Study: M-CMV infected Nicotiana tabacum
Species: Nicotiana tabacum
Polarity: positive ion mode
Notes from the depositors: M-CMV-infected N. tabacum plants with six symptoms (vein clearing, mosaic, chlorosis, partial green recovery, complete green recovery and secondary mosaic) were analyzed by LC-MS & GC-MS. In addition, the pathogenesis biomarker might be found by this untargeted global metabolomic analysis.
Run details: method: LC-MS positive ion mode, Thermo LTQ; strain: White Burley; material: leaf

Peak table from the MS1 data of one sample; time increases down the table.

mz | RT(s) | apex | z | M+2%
465.4 | 164 | 1.9e4 | - | -
319.2 | 164 | 1.0e4 | - | -
377.3 | 164 | 3.2e4 | - | -
457.4 | 164 | 2.1e4 | - | -
114.1 | 164 | 1.9e4 | - | -
265.2 | 164 | 1.2e4 | - | -
519.1 | 164 | 1.1e4 | - | -
427.6 | 165 | 2.5e4 | - | -
640.7 | 165 | 1.9e4 | - | -
518.9 | 165 | 1.2e4 | - | -
460.4 | 165 | 1.1e4 | - | -
468.3 | 165 | 2.3e4 | 1 | -
440.3 | 165 | 2.0e4 | - | -
641.2 | 165 | 1.6e4 | 1 | -
721.6 | 165 | 1.4e4 | 1 | -
491.4 | 165 | 1.2e4 | - | -
321.0 | 166 | 4.5e4 | - | -
445.4 | 166 | 3.1e4 | - | -
484.1 | 166 | 2.5e4 | - | -
498.0 | 166 | 2.1e4 | - | -
490.3 | 166 | 1.7e4 | - | -
485.2 | 166 | 1.6e4 | - | -
311.4 | 166 | 1.4e4 | - | -
470.4 | 166 | 1.3e4 | - | -
622.2 | 166 | 1.1e4 | 1 | -
477.4 | 166 | 5.7e4 | - | -
154.1 | 166 | 3.3e4 | - | -
853.8 | 166 | 3.0e4 | - | -
487.2 | 166 | 2.5e4 | - | -
656.0 | 166 | 2.3e4 | 1 | -
326.2 | 166 | 2.3e4 | - | -
653.2 | 166 | 2.2e4 | - | -
441.4 | 166 | 2.1e4 | - | -
488.4 | 166 | 1.9e4 | - | -
381.4 | 166 | 1.9e4 | 1 | -
567.5 | 166 | 1.6e4 | - | -
387.2 | 166 | 1.6e4 | - | -
584.5 | 166 | 1.5e4 | - | -
416.1 | 166 | 1.4e4 | - | -
583.3 | 166 | 1.3e4 | - | -
